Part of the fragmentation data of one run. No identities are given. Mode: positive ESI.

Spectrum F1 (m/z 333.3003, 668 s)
    85.1015(18)
    89.0599(100)
    97.1016(2)
    107.0706(5)
    133.0862(18)
    151.0968(31)

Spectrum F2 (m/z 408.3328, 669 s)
    85.1014(8)
    87.0442(5)
    89.0599(15)
    103.0755(3)
    117.0548(100)
    147.1018(2)
    161.0812(3)
    163.0967(5)
    223.1181(14)
    257.2479(3)

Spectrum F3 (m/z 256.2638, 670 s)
    79.0545(1)
    83.0856(1)
    88.0759(9)
    89.0597(2)
    93.0698(1)
    95.0856(1)
    97.1013(1)
    102.0916(5)
    106.0653(25)
    107.0855(3)
    116.1073(2)
    121.1013(3)
    133.0865(1)
    151.1491(1)
    163.1484(5)
    184.1122(1)
    239.1504(1)
    256.2638(100)

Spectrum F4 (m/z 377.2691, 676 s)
    81.0700(11)
    93.0699(12)
    95.0856(10)
    97.0650(13)
    107.0857(14)
    121.1012(8)
    135.1170(52)
    145.1014(8)
    153.1278(34)
    163.1119(12)
    177.1277(9)
    191.1069(61)
    203.1434(17)
    231.1596(47)
    261.1855(22)
    317.2476(13)
    345.2430(100)
    377.2656(33)

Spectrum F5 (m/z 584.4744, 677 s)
    83.0858(4)
    85.1014(18)
    87.0443(6)
    89.0599(100)
    97.1014(5)
    111.1170(3)
    117.0912(5)
    133.0861(53)
    177.1124(16)
    221.1388(3)
    285.2791(5)
    329.3053(3)
    371.2287(4)
    447.3470(3)
    567.4479(6)

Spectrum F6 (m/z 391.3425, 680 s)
    83.0858(3)
    85.1014(17)
    89.0599(100)
    97.1015(3)
    107.0704(6)
    133.0862(35)
    151.0968(5)
    177.1127(5)
    195.1230(19)
    391.3391(4)

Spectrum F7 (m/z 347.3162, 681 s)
    83.0858(2)
    85.1014(17)
    89.0599(100)
    97.1013(2)
    107.0704(5)
    133.0862(19)
    151.0968(31)

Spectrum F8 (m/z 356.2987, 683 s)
    81.0702(73)
    83.0857(46)
    95.0856(97)
    97.1011(42)
    109.1013(68)
    119.0857(23)
    121.1011(33)
    123.1169(29)
    133.1012(28)
    135.1172(23)
    147.1173(27)
    161.1328(23)
    175.1483(21)
    273.2574(57)
    291.2685(100)
    308.2948(57)
    339.2716(29)
    356.2946(94)

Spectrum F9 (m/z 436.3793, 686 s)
    87.0443(13)
    89.0599(3)
    93.0696(2)
    95.0856(4)
    103.0752(2)
    109.1013(15)
    119.0858(3)
    137.0964(5)
    154.1229(92)
    163.0967(7)
    172.1335(100)
    418.3669(4)

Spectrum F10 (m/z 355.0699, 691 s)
    91.0576(100)
    268.9804(10)
    285.0108(89)
    298.2542(7)
    337.2757(10)
    355.0705(84)

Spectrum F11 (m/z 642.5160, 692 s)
    81.0703(6)
    83.0858(9)
    85.1015(16)
    87.0442(5)
    89.0599(100)
    95.0853(5)
    97.1014(4)
    107.0859(8)
    133.0862(62)
    142.9554(4)
    177.1125(23)
    213.7799(4)
    221.1378(5)
    275.1410(5)
    299.2928(4)
    343.3222(4)
    447.3453(6)
    621.7137(4)

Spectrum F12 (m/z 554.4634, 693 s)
    83.0859(5)
    85.1014(19)
    87.0443(4)
    89.0599(100)
    97.1013(6)
    99.1170(2)
    111.1170(3)
    117.0910(5)
    133.0861(58)
    177.1124(17)
    221.1392(3)
    239.1496(2)
    299.2942(4)
    327.2010(8)
    343.3208(3)
    447.3471(3)
    537.4368(9)

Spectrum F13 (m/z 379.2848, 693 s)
    81.0702(9)
    89.0599(16)
    93.0701(13)
    97.0649(10)
    107.0856(10)
    135.1170(49)
    151.0966(16)
    153.1277(33)
    163.1117(13)
    167.1431(9)
    179.1433(15)
    193.1226(83)
    205.1587(18)
    231.1595(54)
    263.2008(26)
    319.2633(13)
    347.2588(100)
    379.2821(28)

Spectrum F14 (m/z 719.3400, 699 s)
    91.0576(28)
    223.0641(9)
    224.0649(5)
    225.0431(9)
    237.0800(7)
    285.0098(27)
    286.0103(14)
    299.0616(31)
    300.0626(21)
    355.0707(43)
    356.0712(50)
    359.0288(8)
    360.0289(8)
    371.1046(5)
    371.1634(100)
    372.1016(5)
    430.0910(10)
    719.3370(30)

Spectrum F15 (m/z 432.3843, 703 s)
    81.0701(7)
    83.0857(4)
    91.0543(8)
    93.0700(100)
    95.0855(3)
    97.1013(4)
    98.0965(5)
    105.0700(6)
    107.0857(5)
    109.1013(4)
    110.0966(17)
    133.1013(76)
    150.1280(13)
    151.1120(50)
    168.1385(35)
    247.2423(4)
    265.2531(4)
    282.2792(13)

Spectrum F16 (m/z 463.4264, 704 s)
    95.0856(4)
    109.1013(9)
    137.0970(2)
    154.1229(100)
    171.1494(67)
    446.4006(4)

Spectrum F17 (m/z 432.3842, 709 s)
    81.0702(9)
    91.0543(8)
    93.0700(100)
    95.0855(5)
    97.1012(4)
    98.0965(5)
    105.0698(7)
    107.0858(5)
    109.1012(6)
    110.0965(17)
    125.0960(3)
    133.1013(81)
    150.1279(15)
    151.1119(59)
    168.1385(44)
    247.2422(3)
    265.2527(5)
    282.2793(15)

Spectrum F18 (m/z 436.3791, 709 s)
    81.0701(3)
    95.0857(21)
    97.1013(9)
    112.1119(2)
    122.0964(3)
    123.0807(5)
    140.1071(48)
    172.1335(100)

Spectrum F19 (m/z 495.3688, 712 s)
    81.0701(21)
    95.0856(22)
    109.1015(15)
    157.0863(23)
    285.2572(17)
    303.2685(63)
    353.2839(16)
    361.2735(27)
    363.2901(100)
    367.2988(17)
    385.3119(29)
    395.2955(22)
    399.3265(42)
    413.3045(14)
    417.3383(28)
    427.3201(26)
    445.3315(34)
    477.3578(26)

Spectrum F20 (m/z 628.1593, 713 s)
    91.0575(100)
    149.0450(33)
    167.0557(96)
    223.0641(11)
    225.0431(21)
    239.0946(12)
    281.0513(10)
    285.0096(31)
    297.0457(13)
    299.0616(70)
    355.0704(54)
    359.0290(49)
    371.0649(18)
    418.9963(36)
    445.0851(21)
    475.0050(56)
    493.0134(14)
    563.0746(25)

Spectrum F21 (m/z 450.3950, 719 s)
    95.0856(3)
    109.1014(11)
    119.0855(3)
    137.0964(5)
    154.1229(67)
    186.1492(100)
    418.3691(3)

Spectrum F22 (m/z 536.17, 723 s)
    91.0574(11)
    149.0450(18)
    167.0555(30)
    221.0845(3)
    223.0639(4)
    225.0431(6)
    239.0950(8)
    281.0507(12)
    283.0302(7)
    299.0615(100)
    344.9767(16)
    359.0288(8)
    415.0369(12)
    503.1077(3)

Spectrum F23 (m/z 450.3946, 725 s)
    95.0859(3)
    109.1013(9)
    119.0862(3)
    137.0969(3)
    154.1229(65)
    186.1491(100)
    432.3667(3)

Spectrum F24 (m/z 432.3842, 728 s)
    81.0702(4)
    91.0544(21)
    93.0700(37)
    95.0857(4)
    107.0856(4)
    109.0649(3)
    109.1014(2)
    110.0967(4)
    117.0699(3)
    119.0858(82)
    121.1014(3)
    125.0964(3)
    133.1014(3)
    136.1123(100)
    138.1283(4)
    151.1121(35)
    168.1386(43)
    400.3580(9)

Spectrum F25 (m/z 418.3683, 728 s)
    81.0701(7)
    83.0858(2)
    91.0543(17)
    93.0701(48)
    95.0858(22)
    97.1013(6)
    109.1015(13)
    110.0966(7)
    111.0807(8)
    119.0857(34)
    136.1124(36)
    137.0962(22)
    154.1229(100)
    247.2431(3)
    282.2776(9)

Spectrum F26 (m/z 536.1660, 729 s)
    91.0576(12)
    149.0452(13)
    167.0557(31)
    221.0840(3)
    223.0639(4)
    225.0434(5)
    239.0953(8)
    281.0511(12)
    283.0304(7)
    299.0617(100)
    344.9771(16)
    359.0294(9)
    415.0372(14)
    503.1078(4)

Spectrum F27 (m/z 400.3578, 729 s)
    91.0544(13)
    93.0700(10)
    119.0857(100)
    136.1123(32)
    282.2781(3)

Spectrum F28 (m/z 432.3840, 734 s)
    81.0701(3)
    90.9766(4)
    91.0543(19)
    93.0700(40)
    95.0857(4)
    107.0856(4)
    110.0966(5)
    117.0699(3)
    119.0857(77)
    125.0962(3)
    136.1123(100)
    138.1281(5)
    151.1120(34)
    158.9644(2)
    168.1385(43)
    400.3575(6)

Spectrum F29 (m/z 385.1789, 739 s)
    268.2640(36)
    331.3942(4)
    367.3170(4)
    378.4119(3)
    385.1796(100)

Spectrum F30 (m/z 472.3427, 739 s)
    119.0855(3)
    290.2112(10)
    338.2139(3)
    346.2369(4)
    376.2643(9)
    380.2584(10)
    381.2792(7)
    408.2904(100)
    413.3062(3)
    440.3160(78)

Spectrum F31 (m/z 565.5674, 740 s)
    281.2953(29)
    282.2792(100)
    299.3055(23)
    309.3266(31)
    310.3104(96)
    327.3371(22)
    547.5557(2)
    565.5669(15)

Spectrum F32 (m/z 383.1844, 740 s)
    142.9387(30)
    163.1651(1)
    351.2860(2)
    383.1826(100)

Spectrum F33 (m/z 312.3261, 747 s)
    88.0759(7)
    90.9767(1)
    102.0917(4)
    312.3268(100)

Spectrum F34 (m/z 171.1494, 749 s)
    83.0858(11)
    89.0711(75)
    171.1494(100)

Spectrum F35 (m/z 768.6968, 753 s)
    79.8746(1)
    168.8335(1)
    189.2211(1)
    265.0750(1)
    303.6935(1)
    487.4250(16)
    488.3458(1)
    513.4399(17)
    578.1374(1)
    734.7416(1)
    768.6966(100)

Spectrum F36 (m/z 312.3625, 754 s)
    90.9766(2)
    107.9670(1)
    312.3621(100)

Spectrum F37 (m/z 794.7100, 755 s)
    91.0575(1)
    225.0435(1)
    237.0796(27)
    237.1034(1)
    238.0807(10)
    239.0766(9)
    240.0797(1)
    513.4395(40)
    794.7123(100)

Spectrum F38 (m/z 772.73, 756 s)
    95.0856(2)
    210.1856(100)
    227.2121(23)
    474.4316(7)
    491.4577(17)

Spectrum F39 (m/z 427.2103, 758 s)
    142.9388(18)
    178.8961(1)
    347.2516(1)
    385.1781(7)
    386.1828(43)
    406.7035(1)
    409.3659(1)
    427.2108(100)

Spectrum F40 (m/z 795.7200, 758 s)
    223.0649(1)
    225.0435(1)
    237.0796(29)
    238.0807(16)
    239.0771(16)
    240.0793(4)
    241.0719(1)
    311.0990(1)
    313.0969(1)
    458.0771(1)
    469.2726(1)
    513.4406(15)
    514.4434(25)
    566.8599(1)
    657.9367(1)
    795.7156(100)

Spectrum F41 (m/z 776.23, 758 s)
    91.0575(69)
    149.0451(11)
    167.0557(26)
    223.0641(29)
    225.0433(28)
    268.9786(10)
    281.0508(10)
    285.0097(67)
    297.0824(8)
    299.0617(92)
    303.0201(6)
    342.9977(6)
    344.9772(6)
    355.0705(100)
    359.0291(63)
    371.1018(26)
    373.0810(9)
    429.0892(24)

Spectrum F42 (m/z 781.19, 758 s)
    91.0575(15)
    167.0560(5)
    227.0414(3)
    285.0109(3)
    286.0104(4)
    287.0068(6)
    299.0630(5)
    300.0639(5)
    301.0591(8)
    302.0600(6)
    303.0583(3)
    356.0744(5)
    357.0687(7)
    358.0686(11)
    359.0700(4)
    361.0248(6)
    362.0285(5)
    781.1897(100)

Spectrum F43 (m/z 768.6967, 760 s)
    79.1127(1)
    404.9279(1)
    487.4247(23)
    513.4395(20)
    590.9291(1)
    768.6969(100)

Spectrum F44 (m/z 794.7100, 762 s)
    91.0576(2)
    223.0639(2)
    237.0797(28)
    238.0803(11)
    239.0766(10)
    513.4397(46)
    794.7124(100)

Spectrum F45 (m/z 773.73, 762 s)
    172.1333(2)
    210.1857(100)
    211.1890(35)
    227.2123(21)
    228.2155(8)
    237.0796(23)
    474.4305(3)
    475.4346(5)
    491.4580(7)
    492.4614(13)

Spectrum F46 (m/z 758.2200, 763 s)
    91.0575(34)
    149.0451(15)
    167.0557(36)
    221.0845(8)
    225.0433(19)
    227.0230(3)
    239.0953(24)
    281.0509(10)
    283.0312(5)
    285.0099(11)
    299.0616(100)
    342.9968(4)
    344.9770(15)
    355.0704(12)
    359.0291(40)
    415.0374(13)
    429.0887(10)
    503.1075(5)

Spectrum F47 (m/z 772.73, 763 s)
    210.1856(100)
    227.2122(23)
    474.4308(7)
    491.4578(17)

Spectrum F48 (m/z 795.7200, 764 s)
    169.8450(1)
    237.0799(8)
    238.0809(4)
    239.0787(3)
    240.0776(1)
    270.7175(1)
    393.2426(1)
    513.4390(14)
    514.4429(23)
    571.1060(1)
    795.7150(100)

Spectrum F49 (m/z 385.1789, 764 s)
    119.8852(3)
    236.0331(3)
    268.2639(25)
    324.3287(4)
    385.1790(100)

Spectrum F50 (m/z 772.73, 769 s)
    210.1856(100)
    227.2122(21)
    474.4305(6)
    491.4575(14)

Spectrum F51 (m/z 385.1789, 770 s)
    209.9104(2)
    268.2645(16)
    304.3416(2)
    385.1787(100)

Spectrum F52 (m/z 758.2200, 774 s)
    91.0575(33)
    149.0453(14)
    167.0557(35)
    221.0846(7)
    225.0433(20)
    227.0228(3)
    239.0954(24)
    281.0508(11)
    283.0304(5)
    285.0097(11)
    299.0617(100)
    342.9977(4)
    344.9771(15)
    355.0704(13)
    359.0293(37)
    415.0377(13)
    429.0896(10)
    503.1085(6)

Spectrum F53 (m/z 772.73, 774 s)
    95.0855(2)
    210.1855(100)
    227.2121(23)
    474.4314(7)
    491.4574(17)

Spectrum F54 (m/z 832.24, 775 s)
    91.0575(56)
    149.0450(15)
    167.0558(36)
    221.0846(16)
    225.0436(27)
    239.0955(46)
    268.9783(6)
    281.0509(10)
    285.0096(40)
    299.0617(88)
    303.0188(5)
    344.9774(16)
    355.0706(100)
    359.0293(26)
    373.0800(10)
    415.0398(10)
    418.9965(12)
    429.0913(9)

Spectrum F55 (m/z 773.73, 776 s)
    210.1855(100)
    211.1889(35)
    227.2121(23)
    228.2157(9)
    237.0796(14)
    299.0625(4)
    474.4295(3)
    475.4341(6)
    491.4584(7)
    492.4606(16)

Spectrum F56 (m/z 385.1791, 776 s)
    99.9528(2)
    117.9005(2)
    216.2759(2)
    268.2627(18)
    287.0510(2)
    385.1795(100)

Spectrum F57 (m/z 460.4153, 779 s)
    91.0543(19)
    93.0700(33)
    95.0856(6)
    119.0857(70)
    136.1122(100)
    138.1284(4)
    151.1120(33)
    168.1385(38)
    428.3900(8)

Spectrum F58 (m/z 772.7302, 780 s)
    210.1856(100)
    227.2122(23)
    474.4307(7)
    491.4577(15)

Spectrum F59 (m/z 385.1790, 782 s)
    83.0857(3)
    163.2120(2)
    268.2642(32)
    324.3241(4)
    385.1788(100)

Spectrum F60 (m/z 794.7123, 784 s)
    90.9768(13)
    115.1450(1)
    158.9648(7)
    226.9519(7)
    238.9072(1)
    260.8908(1)
    274.8493(1)
    306.8941(5)
    308.8913(1)
    385.1819(1)
    432.7902(1)
    513.4397(31)
    626.3512(1)
    708.2145(1)
    794.7125(100)

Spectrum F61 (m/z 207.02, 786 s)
    115.9643(100)
    116.9721(6)
    133.9748(31)
    156.9910(7)
    165.1141(3)
    165.9913(8)
    184.0018(11)

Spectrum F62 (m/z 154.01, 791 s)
    84.9600(100)
    89.0021(35)
    89.9509(12)
    90.0009(73)
    98.0073(12)
    99.0060(21)
    101.0114(50)
    102.9705(18)
    112.9668(87)
    112.9789(11)
    113.0169(17)
    113.9639(32)
    119.9574(13)
    130.9776(31)
    130.9892(12)
    131.9744(15)
    141.9593(16)
    148.9770(11)

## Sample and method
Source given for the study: environmental samples
Acquired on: Q Exactive
Preparation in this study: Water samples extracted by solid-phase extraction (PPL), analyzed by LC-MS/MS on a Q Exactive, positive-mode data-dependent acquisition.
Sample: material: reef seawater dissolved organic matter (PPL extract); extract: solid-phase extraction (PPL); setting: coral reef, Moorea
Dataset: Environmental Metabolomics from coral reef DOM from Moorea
